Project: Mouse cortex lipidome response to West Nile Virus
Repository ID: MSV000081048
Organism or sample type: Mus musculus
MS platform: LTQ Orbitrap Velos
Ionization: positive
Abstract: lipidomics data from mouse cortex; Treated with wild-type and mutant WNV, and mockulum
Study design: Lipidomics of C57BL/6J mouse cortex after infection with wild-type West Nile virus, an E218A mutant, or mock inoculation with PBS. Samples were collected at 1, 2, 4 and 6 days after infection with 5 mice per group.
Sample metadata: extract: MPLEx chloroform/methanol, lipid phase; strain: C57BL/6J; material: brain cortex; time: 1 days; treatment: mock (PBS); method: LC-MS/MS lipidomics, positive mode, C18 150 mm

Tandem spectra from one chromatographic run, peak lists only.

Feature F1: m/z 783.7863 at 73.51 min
VERY STRONG, over 50%: 184.0343, 724.4838
STRONG, 20 to 50%: 725.3730
MEDIUM, 5 to 20%: 184.9490, 312.3535, 423.4989, 427.2919, 468.8052, 494.7206, 495.5362, 517.5588, 524.6520, 526.2581, 587.4924, 600.6084, 627.8268, 673.7617, 685.7369, 747.6952, 755.7140, 765.7146, 766.9036

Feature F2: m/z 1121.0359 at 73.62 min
VERY STRONG, over 50%: 980.2096, 1089.3016, 1103.0610
STRONG, 20 to 50%: 643.7617, 665.6222, 735.7435, 820.0540, 833.8535, 875.8405, 988.9780, 1075.8152, 1078.2876, 1078.9033, 1079.5826, 1086.2257, 1087.1527, 1104.5863
MEDIUM, 5 to 20%: 672.9081, 791.7104, 1063.1200, 1073.9821, 1074.8618

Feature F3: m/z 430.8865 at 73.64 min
VERY STRONG, over 50%: 320.9147
STRONG, 20 to 50%: 318.9024
MEDIUM, 5 to 20%: 209.0049
WEAK, up to 5%: 210.9992, 343.0789, 413.3910

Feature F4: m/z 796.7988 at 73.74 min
VERY STRONG, over 50%: 796.8015
STRONG, 20 to 50%: 480.5341, 655.6033
MEDIUM, 5 to 20%: 353.3970, 354.3804, 355.3828, 381.3402, 382.3535, 383.4146, 409.4073, 411.4439, 424.4670, 439.5104, 452.5557, 453.5201, 466.5512, 467.4525, 481.5402, 509.5348, 616.5088, 779.0107, 779.8885

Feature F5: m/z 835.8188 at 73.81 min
VERY STRONG, over 50%: 184.0133
STRONG, 20 to 50%: 185.0912, 490.4141, 543.3612, 552.4358, 557.3896, 776.6481, 817.9326
MEDIUM, 5 to 20%: 192.1524, 440.0826, 457.3737, 550.3086, 551.7537, 569.9478, 608.0278, 628.6797, 667.4384, 709.8158, 798.0093, 798.9645, 805.6991, 812.0323

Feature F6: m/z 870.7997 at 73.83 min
VERY STRONG, over 50%: 395.3724, 457.4859, 485.5346, 852.3312, 853.0034
STRONG, 20 to 50%: 423.4702, 429.3270, 437.7034, 451.5544, 507.6683, 541.6210, 566.1061, 569.4987, 602.0940, 631.7804, 661.1403, 794.7195, 810.2218, 810.8344, 829.0245, 838.0237, 853.8994

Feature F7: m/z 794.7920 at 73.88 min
VERY STRONG, over 50%: 353.3820, 465.4795, 479.7336, 507.5394, 653.5506
STRONG, 20 to 50%: 325.4013, 381.4645, 478.1225, 493.3762, 535.8464
MEDIUM, 5 to 20%: 378.3555, 423.6650, 452.1917, 473.4169, 521.6227, 537.4042, 614.6259, 632.9591, 636.6085, 638.6598, 730.8253, 736.5277

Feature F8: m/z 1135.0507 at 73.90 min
VERY STRONG, over 50%: 1079.0215, 1117.2510, 1118.2256
STRONG, 20 to 50%: 451.4700, 601.6583, 665.5591, 723.5153, 749.6632, 777.7828, 796.8041, 929.9545, 966.9181, 1087.4750, 1088.3546, 1090.3711, 1095.3666
MEDIUM, 5 to 20%: 392.3492, 1047.4878, 1049.0480, 1074.8799, 1091.3016, 1093.3499

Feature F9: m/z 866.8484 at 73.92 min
VERY STRONG, over 50%: 807.4941
STRONG, 20 to 50%: 593.7027, 683.6661, 830.9402, 848.8728
MEDIUM, 5 to 20%: 194.2482, 346.2110, 403.7117, 425.4264, 551.4680, 620.5205, 634.7260, 721.6676, 748.5288, 810.8411, 820.6149, 823.4612, 825.0366, 827.7866, 839.8789, 850.0203, 850.8657

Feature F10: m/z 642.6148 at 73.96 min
VERY STRONG, over 50%: 642.6229
STRONG, 20 to 50%: 582.5433, 624.8474, 625.5439
MEDIUM, 5 to 20%: 181.1731, 266.2127, 268.3309, 357.2406, 425.3849, 455.3380, 584.5127, 598.6447, 606.5792, 612.2402, 615.2064, 626.9908
WEAK, up to 5%: 280.1873, 297.3543, 491.3039, 500.2308, 573.2891, 597.5241

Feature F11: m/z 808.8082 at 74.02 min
VERY STRONG, over 50%: 368.4136, 395.4299, 423.4040, 424.4812, 451.4961, 452.5144, 480.5194
STRONG, 20 to 50%: 367.3148, 396.3990, 479.5508, 493.5933, 494.5558, 507.6022, 508.5290
MEDIUM, 5 to 20%: 184.0644, 339.3738, 340.4041, 353.3983, 381.4461, 437.5381, 465.4845, 792.8561

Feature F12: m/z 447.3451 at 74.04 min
VERY STRONG, over 50%: 141.0852, 289.0925
STRONG, 20 to 50%: 307.1604
MEDIUM, 5 to 20%: 149.0282
WEAK, up to 5%: 429.4003

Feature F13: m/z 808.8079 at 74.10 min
VERY STRONG, over 50%: 395.4553, 423.4432, 451.4194, 479.5334, 507.5779, 808.8058
STRONG, 20 to 50%: 184.0316, 339.4039, 353.3666, 367.3962, 493.5128, 535.7037
MEDIUM, 5 to 20%: 184.9940, 311.2587, 377.2131, 515.7070, 521.5789, 544.5063, 709.4738, 749.5782, 791.8641, 792.8877

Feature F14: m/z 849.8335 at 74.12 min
VERY STRONG, over 50%: 758.7286, 789.4968, 831.6718, 832.8127
STRONG, 20 to 50%: 377.3812, 439.4704, 477.4366, 573.5922, 578.6171, 601.5391, 619.1362, 641.3901, 652.7352, 681.7256, 775.8407, 821.8151, 824.9042
MEDIUM, 5 to 20%: 323.2405, 367.1557, 735.4934, 771.8141, 800.0956

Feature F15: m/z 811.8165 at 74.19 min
VERY STRONG, over 50%: 184.0043
STRONG, 20 to 50%: 631.6483, 752.5905, 794.7094
MEDIUM, 5 to 20%: 185.0677, 519.7064, 538.6185, 627.4967, 633.8358, 648.8629, 649.8042, 751.7256, 753.6532, 793.9199, 795.9468, 804.1913
WEAK, up to 5%: 508.4781, 537.6372, 551.5856, 701.7302, 714.6840, 755.1143

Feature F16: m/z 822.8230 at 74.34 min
VERY STRONG, over 50%: 479.4889, 480.5334, 508.5591
STRONG, 20 to 50%: 353.4277, 354.3845, 381.4311, 382.4310, 410.3907, 451.4844, 452.5179, 466.5641, 494.6006, 536.6331
MEDIUM, 5 to 20%: 339.3574, 367.3900, 368.4310, 409.4232, 423.4446, 424.4255, 438.5064, 465.4773, 806.5614

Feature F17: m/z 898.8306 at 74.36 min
VERY STRONG, over 50%: 423.4348, 451.4984, 457.4523, 479.5861, 485.4474, 513.4634, 541.5199, 881.7759
STRONG, 20 to 50%: 499.5612, 569.3880, 601.3954, 813.6293, 838.5922, 840.8940, 855.5371, 880.5059
MEDIUM, 5 to 20%: 471.3761, 493.5977, 507.5387, 577.5668, 856.6140, 868.2792

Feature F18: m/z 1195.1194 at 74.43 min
VERY STRONG, over 50%: 1179.1364
STRONG, 20 to 50%: 850.8060, 1178.2178
MEDIUM, 5 to 20%: 313.3258, 408.4196, 421.4325, 503.7539, 517.4172, 529.5222, 546.4888, 617.6940, 624.7367, 646.4099, 745.6892, 786.4528, 849.8523, 994.0386, 1027.1270, 1097.0260, 1134.1266, 1136.1926, 1164.0610

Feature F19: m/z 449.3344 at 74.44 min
VERY STRONG, over 50%: 290.1624, 291.2372, 389.2942
STRONG, 20 to 50%: 141.1009, 142.1241, 266.3069, 308.1717, 361.1664, 413.4604, 421.0578
MEDIUM, 5 to 20%: 202.9530, 253.1671, 277.0989, 289.0510, 295.2985, 335.3070, 347.1488, 388.3674, 391.4492, 393.2202, 397.3228, 407.3835

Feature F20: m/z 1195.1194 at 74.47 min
VERY STRONG, over 50%: 1177.8251
STRONG, 20 to 50%: 675.5491, 785.4343, 840.9666, 849.9050, 1028.2827, 1142.6571
MEDIUM, 5 to 20%: 251.1416, 275.1422, 341.2479, 643.7521, 646.4702, 791.5453, 823.3608, 851.5377, 852.1967, 942.0453, 966.6554, 1136.2477, 1137.0376, 1158.2339, 1179.0135

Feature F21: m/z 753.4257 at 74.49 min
VERY STRONG, over 50%: 392.2756
STRONG, 20 to 50%: 361.3941, 364.3057, 379.3640, 393.3763, 694.5305, 735.6593
MEDIUM, 5 to 20%: 362.2952, 365.3454, 389.3696, 390.3760, 612.5460, 734.7322, 736.6035
WEAK, up to 5%: 266.1809, 340.0671, 509.3358, 613.4137, 655.4596, 693.4100, 695.7406, 718.7281

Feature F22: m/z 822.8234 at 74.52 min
VERY STRONG, over 50%: 822.8163
MEDIUM, 5 to 20%: 479.5034, 507.4573, 762.9648, 806.0513, 815.1342
WEAK, up to 5%: 311.3468, 339.8502, 351.3446, 450.3211, 494.7789, 535.6064, 536.9414, 549.6807, 558.6324, 652.6755, 682.8741, 718.7725, 742.4514, 792.7264, 804.8112, 806.7894

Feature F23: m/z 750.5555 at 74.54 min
VERY STRONG, over 50%: 390.3024, 609.5851, 732.5828
STRONG, 20 to 50%: 361.3619, 364.1960, 365.2744, 733.6982
MEDIUM, 5 to 20%: 366.2094, 386.4335, 387.2695, 686.4536, 690.7900, 707.4280
WEAK, up to 5%: 638.6685, 655.7383, 670.7085, 699.5090, 705.6499, 706.4198, 715.6420, 722.3588, 731.6238

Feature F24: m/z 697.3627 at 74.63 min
VERY STRONG, over 50%: 323.3562, 680.3940
STRONG, 20 to 50%: 311.3316, 340.0715, 599.5431, 679.7221
MEDIUM, 5 to 20%: 305.3736, 468.3843, 615.2303, 620.6138, 636.7271, 637.5536, 662.6189, 678.9493
WEAK, up to 5%: 197.2262, 203.0137, 250.2557, 309.1706, 416.4641, 509.4626, 535.3440, 651.2051

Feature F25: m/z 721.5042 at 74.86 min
VERY STRONG, over 50%: 703.6537, 704.7064
STRONG, 20 to 50%: 580.6118, 685.7095
MEDIUM, 5 to 20%: 184.0529, 385.9852, 451.3185, 479.7075, 561.3245, 594.6327, 595.3932, 600.6077, 606.5483, 623.5161, 627.6432, 631.9819, 661.6571, 663.4587, 677.1844, 686.8273, 702.7812, 713.6022

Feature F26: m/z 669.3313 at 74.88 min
VERY STRONG, over 50%: 295.2197, 652.3314
STRONG, 20 to 50%: 650.8160, 651.7115
MEDIUM, 5 to 20%: 277.3312, 311.3522, 312.3336, 339.9490, 583.3213, 609.6080, 611.2579
WEAK, up to 5%: 272.2537, 283.2876, 313.1918, 369.2515, 487.2920, 531.3370, 551.2153, 591.6024, 593.6161, 613.5875, 619.6368

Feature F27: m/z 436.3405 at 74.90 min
VERY STRONG, over 50%: 98.9839
STRONG, 20 to 50%: 210.9495
MEDIUM, 5 to 20%: 212.9465
WEAK, up to 5%: 165.0598, 246.7256, 276.3237, 322.9190, 324.9135, 398.1722, 421.7816

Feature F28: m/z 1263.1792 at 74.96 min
VERY STRONG, over 50%: 1245.2854, 1246.4178
STRONG, 20 to 50%: 365.2669, 415.4435, 451.4384, 830.8188, 972.1267, 1188.6068, 1204.3203, 1218.4747, 1219.8386, 1221.4044, 1224.4462, 1244.5021, 1254.8265
MEDIUM, 5 to 20%: 313.3801, 369.4088, 735.7243, 917.0389, 1080.2386, 1104.2388, 1206.4111

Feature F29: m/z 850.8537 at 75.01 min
VERY STRONG, over 50%: 508.5733
STRONG, 20 to 50%: 381.3810, 494.5814, 507.6162, 522.5631, 535.5009, 536.5197, 833.8770
MEDIUM, 5 to 20%: 353.4237, 354.3618, 382.3443, 465.4349, 466.5667, 479.4953, 480.5448, 493.7158, 521.3840, 550.6435, 551.5964, 578.6693, 793.6895, 834.7194

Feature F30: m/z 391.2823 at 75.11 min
VERY STRONG, over 50%: 148.9703, 279.1028
STRONG, 20 to 50%: 113.0900, 166.9703, 261.0354
